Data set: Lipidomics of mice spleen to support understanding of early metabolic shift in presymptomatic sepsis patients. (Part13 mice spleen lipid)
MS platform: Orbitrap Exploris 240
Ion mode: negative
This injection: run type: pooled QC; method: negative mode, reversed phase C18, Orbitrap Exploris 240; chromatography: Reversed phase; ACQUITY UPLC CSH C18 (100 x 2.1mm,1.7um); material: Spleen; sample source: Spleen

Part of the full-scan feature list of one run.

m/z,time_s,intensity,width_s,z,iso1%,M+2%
743.139,807,1.6e6,4,-,-,-
745.138,807,1.0e6,4,-,-,-
1021.222,807,6.8e5,3,1,69,-
833.189,807,6.4e5,2,-,-,-
325.184,807,4.1e5,21,-,-,-
1251.286,807,3.8e5,3,-,-,-
835.187,807,3.2e5,3,-,-,-
1070.099,807,3.2e5,5,-,-,-
818.628,808,3.8e5,7,1,63,-
1092.058,809,2.5e6,6,1,69,75
1151.188,809,2.1e6,13,1,108,-
1024.178,809,1.0e6,5,-,-,-
910.654,809,3.5e5,3,-,-,-
1313.070,809,3.4e5,16,-,-,-
1003.101,809,3.0e5,5,-,-,-
1100.090,810,3.2e6,5,1,96,-
1153.186,810,2.9e6,16,1,78,60
1204.100,810,1.0e6,3,1,90,-
1183.199,810,5.5e5,14,1,101,-
1055.091,810,4.4e5,3,1,87,93
1030.183,811,3.2e6,4,1,80,45
1033.184,811,2.4e6,5,1,77,79
1090.059,811,1.7e6,5,1,97,-
1110.117,811,1.7e6,7,1,83,88
921.150,811,1.4e6,3,-,-,-
1206.099,811,1.3e6,4,1,81,67
1214.145,811,9.0e5,6,1,118,-
1011.132,811,7.4e5,3,-,-,-
1040.198,811,5.9e5,5,-,-,-
1126.177,811,5.3e5,7,1,52,-
1242.075,811,5.1e5,12,-,-,-
1112.308,811,3.1e5,4,-,-,-
1252.196,811,3.5e5,9,-,-,-
702.544,811,3.0e5,3,-,-,-
1270.226,812,6.7e5,4,-,-,-
1050.153,812,6.5e5,4,-,-,-
310.931,812,4.0e5,8,-,-,-
1302.044,812,3.8e5,12,-,-,-
1032.093,813,1.6e6,3,1,61,-
639.128,813,6.5e5,3,-,-,-
461.116,813,6.5e5,5,-,-,-
1303.203,813,5.7e5,4,1,83,-
1302.206,813,3.5e5,3,-,-,-
833.189,813,2.4e6,4,1,67,65
780.590,813,1.5e6,5,1,52,-
1277.102,813,1.1e6,3,1,121,-
850.111,813,5.2e5,5,-,-,-
235.926,813,5.0e5,20,-,-,-
1052.150,813,4.0e5,3,-,-,-
1381.217,814,5.3e5,4,-,-,-
249.978,814,5.3e5,21,-,-,-
311.169,814,4.6e5,21,-,-,-
728.560,814,1.9e6,5,1,59,-
949.163,814,1.9e6,3,-,-,-
950.165,814,1.8e6,4,-,-,-
1120.141,814,1.2e6,3,1,81,-
1039.209,814,1.0e6,3,-,-,-
1041.209,814,8.9e5,3,-,-,-
1130.176,814,7.1e5,3,-,-,-
1429.115,814,6.9e5,5,1,61,-
1219.131,814,6.8e5,8,-,-,-
242.943,814,6.7e5,21,-,-,-
921.150,815,2.2e6,3,1,92,66
713.055,815,8.3e5,3,-,-,-
1071.166,816,3.3e6,7,1,86,99
936.112,816,1.5e6,8,-,-,-
935.203,816,8.0e5,3,-,-,-
849.111,816,6.9e5,16,-,-,-
778.574,816,3.0e6,5,1,58,-
1223.184,816,2.3e6,6,1,57,-
1221.182,816,1.7e6,5,1,90,-
937.110,816,1.5e6,7,-,-,-
1132.135,816,1.5e6,5,1,88,-
203.074,816,1.4e6,6,-,-,-
1329.193,816,1.2e6,6,-,-,-
567.088,816,1.1e6,8,-,-,-
881.214,816,9.7e5,3,-,-,-
939.107,816,7.8e5,5,-,-,-
298.047,817,2.8e6,5,-,-,-
299.043,817,2.8e6,3,-,-,-
1199.287,817,2.2e6,4,-,-,-
293.578,817,9.2e5,3,-,-,-
227.492,817,8.1e5,6,-,-,-
804.590,817,7.8e5,5,-,-,-
293.827,817,7.6e5,3,-,-,-
803.195,817,7.1e5,4,-,-,-
954.127,817,6.2e5,6,-,-,-
848.649,817,5.9e5,6,-,-,-
1131.133,818,1.2e6,5,-,-,-
995.079,818,1.1e6,6,-,-,-
1227.204,818,1.1e6,3,1,69,-
993.650,818,9.1e5,5,1,45,-
201.071,818,8.7e5,7,-,-,-
1147.182,818,4.5e5,6,-,-,-
925.662,818,3.2e6,5,1,62,-
1325.193,818,1.7e6,14,-,-,-
1328.195,818,1.6e6,21,-,-,-
996.078,818,1.3e6,6,1,74,60
1145.097,818,1.2e6,5,-,-,-
822.600,818,1.0e6,2,-,-,-
1194.100,818,9.1e5,4,-,-,-
1026.263,818,6.6e5,4,-,-,-
851.110,818,6.1e5,8,-,-,-
861.183,819,3.1e6,3,1,52,51
595.122,819,1.5e6,4,-,-,-
889.196,819,1.4e6,3,1,73,65
521.082,819,1.1e6,5,-,-,-
859.204,819,7.7e5,3,-,-,-
860.205,819,7.0e5,3,-,-,-
789.144,819,6.8e5,3,1,73,-
850.112,819,6.2e5,5,-,-,-
935.111,820,1.7e6,8,-,-,-
1272.209,820,1.4e6,8,1,90,82
1009.130,820,1.3e6,12,1,100,-
899.646,820,1.2e6,5,1,51,-
938.109,820,1.0e6,7,-,-,-
639.127,820,9.6e5,4,1,62,-
1183.197,820,7.3e5,5,1,92,65
371.065,820,6.6e5,8,-,-,-
1280.286,820,4.7e5,3,-,-,-
1153.187,821,3.2e6,6,1,85,-
1413.157,821,3.2e5,7,-,-,-
861.641,821,3.1e5,4,-,-,-
1262.179,822,1.2e6,10,1,117,-
1213.155,822,6.0e5,10,1,96,88
1130.263,822,5.2e5,3,1,82,-
1129.262,822,4.1e5,4,-,-,-
1291.172,822,1.1e6,8,-,-,-
1255.147,822,1.0e6,7,1,101,59
1325.105,822,8.2e5,4,-,-,-
1253.152,822,7.6e5,6,-,-,-
206.973,822,7.4e5,16,-,-,-
1323.106,822,5.9e5,4,-,-,-
1372.145,822,5.4e5,7,-,-,-
1211.153,822,5.4e5,5,1,87,-
1379.221,823,6.4e5,7,1,93,-
1293.167,823,4.9e5,7,1,67,-
780.591,824,8.0e5,5,1,61,-
1252.150,824,5.5e5,6,-,-,-
235.926,824,4.3e5,15,-,-,-
886.652,824,3.7e5,6,1,45,-
1012.129,824,6.2e5,8,1,55,-
1330.197,824,4.9e5,8,-,-,-
1305.207,824,4.6e5,15,-,-,-
754.576,824,4.0e5,6,-,-,-
1440.190,824,4.0e5,14,1,97,88
1385.162,824,3.1e5,4,-,-,-
1205.058,825,1.2e6,5,1,113,-
1296.111,825,9.0e5,6,1,113,82
1251.064,825,7.7e5,7,1,72,86
1065.222,825,6.8e5,3,1,99,84
1295.108,825,6.4e5,6,-,-,-
1076.114,825,5.1e5,3,1,86,65
1084.147,825,5.0e5,4,-,-,-
936.670,825,3.3e5,4,-,-,-
1086.219,825,7.7e5,5,1,97,55
1085.216,825,6.2e5,8,-,-,-
1337.067,825,5.5e5,8,1,118,-
769.623,825,3.1e5,4,-,-,-
968.227,827,3.1e6,4,1,87,78
1151.187,827,2.4e6,5,1,98,-
1155.184,827,1.9e6,6,1,71,-
521.082,827,1.7e6,7,1,50,31
861.184,827,1.2e6,4,-,-,-
862.184,827,1.2e6,5,1,82,43
1192.098,827,1.0e6,10,1,104,75
1040.123,827,1.0e6,4,1,90,99
661.110,827,9.3e5,4,-,-,-
1181.201,827,9.2e5,3,-,-,-
1191.097,827,7.9e5,10,-,-,-
663.108,827,5.5e5,3,-,-,-
1204.097,827,5.1e5,3,-,-,-
1026.245,827,4.3e5,10,1,77,-
1385.071,827,4.3e5,5,1,56,-
1324.308,827,4.1e5,7,1,103,75
964.211,827,4.0e5,5,-,-,-
1174.199,827,3.3e5,5,-,-,-
1050.150,827,9.7e5,4,1,74,79
1223.121,827,9.2e5,9,-,-,-
977.231,827,7.0e5,5,1,96,74
662.110,827,6.4e5,3,-,-,-
1390.001,827,4.9e5,8,-,-,-
1216.130,827,4.3e5,4,-,-,-
1392.002,827,3.9e5,6,1,66,-
1186.189,827,3.1e5,3,-,-,-
835.187,827,3.1e5,4,-,-,-
1398.031,827,3.0e5,6,-,-,-
249.978,828,5.5e5,16,-,-,-
1214.137,828,4.9e5,4,-,-,-
1032.091,828,4.0e5,3,1,67,-
1352.123,828,3.0e5,9,1,89,-
1203.281,829,5.7e5,3,1,103,99
1174.109,829,3.8e5,5,-,-,-
1176.107,829,3.6e5,4,-,-,-
1301.205,829,3.1e5,14,-,-,-
1039.215,829,2.7e6,6,1,94,95
1324.107,829,1.3e6,3,1,104,66
1323.106,829,9.3e5,4,-,-,-
1076.186,829,4.5e5,7,1,103,105
311.169,829,4.0e5,15,-,-,-
1069.278,830,6.8e5,3,1,92,78
628.544,830,4.4e5,3,-,-,-
788.075,830,3.5e5,9,1,72,-
1443.185,830,3.0e5,6,-,-,-
1101.254,831,3.1e6,3,1,102,103
567.088,831,2.5e6,3,1,44,-
638.573,831,1.7e6,4,1,43,-
664.589,831,1.1e6,3,1,40,-
1009.130,831,1.0e6,5,1,96,89
772.586,831,5.4e5,4,1,50,-
1103.180,831,5.1e5,5,-,-,-
1391.003,831,4.8e5,7,-,-,-
1195.097,831,4.7e5,6,1,51,-
1473.125,831,4.6e5,6,-,-,-
1379.108,831,4.0e5,4,1,130,-
1114.228,831,3.6e5,5,-,-,-
1123.229,831,3.5e5,3,-,-,-
1144.131,831,3.3e5,3,-,-,-
1171.237,831,3.3e6,4,1,64,25
1169.238,831,3.0e6,4,-,-,-
1091.221,831,2.6e6,4,1,105,-
1145.093,831,2.4e6,8,1,106,-
461.116,831,2.2e6,4,1,39,25
803.105,831,1.6e6,4,1,74,64
893.155,831,1.0e6,4,-,-,-
894.156,831,9.4e5,4,1,75,-
1400.032,831,3.8e5,7,1,67,53
1185.326,831,3.2e5,5,-,-,-
508.122,831,3.0e5,5,-,-,-
844.643,832,2.2e6,4,1,58,44
922.659,832,2.2e6,4,1,56,21
1247.218,832,2.0e6,4,1,124,-
859.690,832,1.3e6,5,1,58,14
871.662,832,1.1e6,4,1,43,-
990.646,832,6.5e5,4,-,-,-
1413.166,832,5.1e5,3,1,100,-
1186.327,832,4.8e5,4,1,76,71
1224.124,832,4.0e5,8,-,-,-
996.076,832,3.4e5,7,-,-,-
912.627,832,3.0e5,3,-,-,-
1164.215,833,1.2e6,4,1,59,-
1279.296,833,8.7e5,3,1,70,-
1416.158,833,5.6e5,5,1,73,-
1471.345,833,4.7e5,3,1,139,-
1263.138,833,1.9e6,10,1,123,-
896.643,833,7.9e5,4,1,60,-
1303.207,833,5.3e5,14,-,-,-
1215.132,833,4.8e5,3,-,-,-
1383.874,833,3.1e5,4,-,-,-
1431.116,834,8.4e5,20,1,66,41
818.627,834,7.9e5,4,1,50,45
1474.125,834,5.5e5,6,1,101,90
1206.062,834,5.1e5,6,-,-,-
1302.207,834,4.1e5,7,-,-,-
1336.197,835,9.3e5,11,-,-,-
707.593,835,7.5e5,3,1,57,-
1354.196,835,6.5e5,4,-,-,-
1328.176,835,2.2e6,9,-,-,-
1326.192,835,1.9e6,15,1,112,-
1429.117,835,1.5e6,15,-,-,-
1346.227,835,1.0e6,6,-,-,-
1322.275,835,5.5e5,6,-,-,-
680.575,836,2.3e6,4,1,40,-
299.044,836,2.1e6,4,-,-,-
1011.199,836,2.1e6,11,-,-,-
1330.170,836,1.6e6,8,1,63,34
1014.198,836,1.6e6,7,1,48,-
664.588,836,1.0e6,4,-,-,-
1348.227,836,9.0e5,6,1,85,-
1072.169,836,8.6e5,4,-,-,-
227.493,836,8.0e5,4,-,-,-
1283.288,836,6.7e5,5,-,-,-
653.087,836,6.7e5,5,-,-,-
1037.234,837,2.7e6,4,-,-,-
1248.501,837,2.7e6,4,-,-,-
1248.118,837,2.2e6,3,-,-,-
1273.304,837,1.8e6,4,1,97,89
1250.114,837,1.8e6,3,-,-,-
242.943,837,1.1e6,23,-,-,-
1262.285,837,1.0e6,5,-,-,-
877.213,837,9.8e5,5,1,74,46
312.083,837,8.6e5,3,-,-,-
201.071,837,8.2e5,5,-,-,-
312.332,837,8.2e5,3,-,-,-
1303.216,837,7.7e5,7,1,101,-
312.582,837,7.4e5,3,-,-,-
1281.293,837,5.2e5,11,-,-,-
955.122,837,4.0e5,8,-,-,-
1101.260,837,2.3e6,5,1,109,105
935.111,837,1.6e6,5,1,87,78
203.074,837,1.1e6,5,-,-,-
1329.176,838,2.0e6,8,-,-,-
1337.195,838,9.3e5,12,-,-,-
1103.186,838,7.4e5,6,-,-,-
845.675,839,2.2e6,5,1,70,-
1012.199,839,1.9e6,12,-,-,-
671.099,839,1.3e6,7,1,59,44
1181.177,839,1.0e6,15,-,-,-
1278.300,839,9.1e5,10,-,-,-
1280.297,839,5.7e5,3,-,-,-
1251.066,839,5.4e5,5,1,71,69
1057.048,839,5.1e5,4,-,-,-
1131.132,839,5.0e5,6,-,-,-
1055.047,839,4.5e5,3,-,-,-
667.141,839,3.5e5,4,-,-,-
1183.267,840,9.6e5,3,1,91,-
1206.067,840,8.9e5,5,-,-,-
1323.107,840,7.6e5,4,1,108,103
1184.130,840,5.9e5,3,-,-,-
1186.263,840,4.9e5,2,-,-,-
952.164,840,4.5e5,3,-,-,-
1209.061,840,4.5e5,5,-,-,-
1295.115,840,4.1e5,4,1,108,-
1202.191,840,4.0e5,3,-,-,-
1194.158,840,7.4e5,3,1,96,79
1205.066,840,6.3e5,4,-,-,-
1254.210,840,4.1e5,3,-,-,-
1383.212,840,3.0e5,12,-,-,-
1132.133,841,4.6e5,6,1,96,74
1285.191,841,4.1e5,4,-,-,-
1339.190,842,7.7e5,8,1,82,-
1305.208,842,4.2e5,12,-,-,-
1301.201,842,3.7e5,5,-,-,-
1013.088,842,3.7e5,5,1,93,-
1233.261,842,1.9e6,3,1,114,-
995.077,842,1.5e6,4,1,79,80
1154.165,843,1.3e6,3,1,110,108
1125.209,843,6.3e5,5,1,104,101
806.104,843,4.2e5,5,2,94,-
1114.228,843,3.7e5,6,-,-,-
1041.084,843,3.7e5,3,1,98,86
1124.234,843,3.2e5,4,-,-,-
1013.198,844,1.7e6,12,-,-,-
1146.136,844,1.4e6,3,1,75,61
1144.132,844,1.1e6,5,1,101,-
811.127,844,3.5e5,4,1,63,70
1321.147,844,3.1e5,3,-,-,-
856.686,844,3.3e5,3,1,50,-
637.589,845,3.3e5,5,-,-,-
1404.126,846,3.0e5,6,1,129,87
1369.150,846,2.2e6,37,-,-,-
1372.159,846,7.1e5,13,-,-,-
1121.207,847,2.4e6,5,1,45,-
1278.300,847,8.2e5,3,1,92,76
1277.301,847,6.1e5,3,-,-,-
1214.130,847,5.1e5,6,-,-,-
325.184,847,5.0e5,438,-,-,-
1097.202,848,3.2e6,8,-,-,-
1153.188,848,2.6e6,5,1,84,58
1229.204,848,1.9e6,6,1,114,-
1151.192,848,1.8e6,5,1,104,-
678.604,848,6.3e5,4,1,50,-
1181.194,848,5.8e5,3,1,57,60
235.926,848,5.1e5,13,-,-,-
1204.098,848,5.1e5,5,-,-,-
1173.292,848,3.5e5,5,-,-,-
935.111,848,9.4e5,6,1,81,87
1206.094,848,6.1e5,6,1,67,47
1214.126,848,6.0e5,5,1,118,107
1150.144,848,5.1e5,3,-,-,-
1139.241,848,5.1e5,3,1,63,74
1185.186,848,4.8e5,5,1,92,75
1343.161,848,4.2e5,6,1,101,-
692.620,848,3.5e5,3,-,-,-
1225.220,848,3.3e5,5,1,75,99
206.973,849,7.0e5,14,-,-,-
249.978,849,5.7e5,13,-,-,-
1373.167,849,4.8e5,8,1,66,44
652.588,849,3.4e5,3,-,-,-
756.591,849,3.1e5,6,-,-,-
1346.157,850,6.1e5,5,1,67,34
842.672,850,2.7e6,4,1,49,16
1243.238,850,1.7e6,3,1,80,66
1319.256,850,1.4e6,3,1,115,-
1242.238,850,1.2e6,3,-,-,-
389.076,850,9.5e5,5,1,33,-
996.078,850,9.3e5,3,-,-,-
1241.237,850,9.2e5,3,-,-,-
1285.195,850,4.8e5,5,1,96,88
832.644,850,4.7e5,3,-,-,-
910.660,850,4.7e5,5,-,-,-
1260.173,850,4.4e5,3,-,-,-
1283.190,850,4.1e5,2,-,-,-
1361.204,850,3.8e5,5,1,83,109
521.083,851,2.8e6,4,1,46,30
1143.207,851,8.7e5,4,1,105,107
611.133,851,8.0e5,7,1,60,35
1073.165,851,5.0e5,12,-,-,-
1147.094,852,1.9e6,7,1,73,34
1101.191,852,1.8e6,8,1,61,36
1145.095,852,1.5e6,8,1,102,-
1011.128,852,8.2e5,4,1,59,-
1191.101,852,6.4e5,6,1,94,87
1173.209,852,3.2e5,17,-,-,-
791.142,852,1.2e6,5,1,52,-
1325.109,852,1.0e6,5,1,53,-
1010.132,852,7.7e5,4,-,-,-
1422.245,852,7.1e5,6,-,-,-
1009.131,852,6.9e5,5,-,-,-
804.197,852,6.9e5,5,-,-,-
